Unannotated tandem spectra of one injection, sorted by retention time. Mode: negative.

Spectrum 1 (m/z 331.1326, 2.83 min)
Ion m/z	norm. int.
258.923	1.000
221.128	0.229
74.023	0.183
152.108	0.092
164.102	0.092
240.909	0.092
41.996	0.046
72.991	0.046
81.038	0.046
94.920	0.046
96.957	0.046
109.035	0.046
111.054	0.046
134.039	0.046
135.043	0.046
148.080	0.046
163.067	0.046
191.081	0.046

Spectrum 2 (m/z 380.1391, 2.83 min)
Ion m/z	norm. int.
258.080	1.000
74.026	0.667
129.037	0.667
233.074	0.667
259.079	0.667
311.158	0.667
318.884	0.667
89.022	0.333
111.051	0.333
121.044	0.333
128.037	0.333
134.041	0.333
157.073	0.333
160.998	0.333
221.124	0.333
258.916	0.333
344.035	0.333
362.887	0.333

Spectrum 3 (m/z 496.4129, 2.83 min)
Ion m/z	norm. int.
496.410	1.000
171.982	0.200
235.140	0.200
281.244	0.200
282.244	0.200
283.257	0.200
478.259	0.200
494.852	0.200

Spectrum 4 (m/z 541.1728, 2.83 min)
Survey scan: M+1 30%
Ion m/z	norm. int.
134.047	1.000
406.111	0.482
271.064	0.401
135.043	0.037
135.055	0.037
270.070	0.037
113.025	0.025
253.051	0.025
451.152	0.025
496.404	0.025
496.423	0.025
539.473	0.025
92.024	0.012
107.038	0.012
135.032	0.012
270.204	0.012
270.231	0.012
272.066	0.012

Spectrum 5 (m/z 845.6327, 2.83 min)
Ion m/z	norm. int.
687.546	1.000
795.637	0.211
688.552	0.062
685.532	0.052
685.377	0.031
673.529	0.021
686.518	0.021
688.567	0.021
737.528	0.021
793.617	0.021
796.632	0.021
92.927	0.010
94.922	0.010
685.392	0.010
723.492	0.010
738.536	0.010
793.122	0.010

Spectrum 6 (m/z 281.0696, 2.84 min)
Ion m/z	norm. int.
110.029	1.000
111.022	0.596
158.061	0.596
41.998	0.447
200.057	0.447
75.005	0.298
82.024	0.298
122.026	0.298
128.054	0.298
130.075	0.298
152.037	0.298
153.028	0.298
199.110	0.298
243.060	0.298
42.999	0.149
71.012	0.149
74.027	0.149
87.015	0.149

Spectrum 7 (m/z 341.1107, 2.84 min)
Ion m/z	norm. int.
110.023	1.000
111.020	0.333
179.031	0.333
183.086	0.333
199.092	0.333
229.061	0.333

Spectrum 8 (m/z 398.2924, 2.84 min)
Ion m/z	norm. int.
98.024	1.000
352.040	0.577
124.039	0.295
82.029	0.236
134.047	0.118
142.057	0.118
237.220	0.118
263.079	0.118
283.239	0.118
353.035	0.118
92.923	0.059
98.067	0.059
99.005	0.059
114.019	0.059
135.043	0.059
147.045	0.059
150.889	0.059
153.047	0.059

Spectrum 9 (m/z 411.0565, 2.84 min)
Ion m/z	norm. int.
203.043	1.000
244.993	1.000
98.020	0.500
111.023	0.500
124.039	0.500
131.045	0.500
134.042	0.500
141.020	0.500
172.070	0.500
173.039	0.500
218.996	0.500
226.986	0.500
262.997	0.500
313.164	0.500
315.074	0.500
323.061	0.500
350.258	0.500
352.037	0.500

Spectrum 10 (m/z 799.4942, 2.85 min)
Ion m/z	norm. int.
713.545	1.000
94.924	0.666
506.321	0.666
713.470	0.666
713.511	0.666
763.465	0.666
253.207	0.333
281.241	0.333
556.255	0.333
661.505	0.333
673.496	0.333

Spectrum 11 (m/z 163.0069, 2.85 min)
Ion m/z	norm. int.
163.008	1.000
59.968	0.333
60.972	0.333
60.982	0.333
76.968	0.333

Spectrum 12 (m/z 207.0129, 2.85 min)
Ion m/z	norm. int.
43.001	1.000
41.998	0.500
136.052	0.500
160.998	0.500
94.985	0.250
105.020	0.250
120.972	0.250
144.996	0.250
148.862	0.250

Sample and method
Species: Homo sapiens
MS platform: ABI Sciex 6600 TripleTOF
Preparation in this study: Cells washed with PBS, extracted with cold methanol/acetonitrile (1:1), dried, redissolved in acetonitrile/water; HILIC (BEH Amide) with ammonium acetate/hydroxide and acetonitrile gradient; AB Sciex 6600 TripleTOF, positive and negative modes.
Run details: strain: PLC/PRF/5 (PLC) hepatocellular carcinoma cell line; genotype: wild type; material: Cultured cells; chromatography: HILIC; ACQUITY UPLC BEH Amide (100 x 2.1mm,1.7um)
Title: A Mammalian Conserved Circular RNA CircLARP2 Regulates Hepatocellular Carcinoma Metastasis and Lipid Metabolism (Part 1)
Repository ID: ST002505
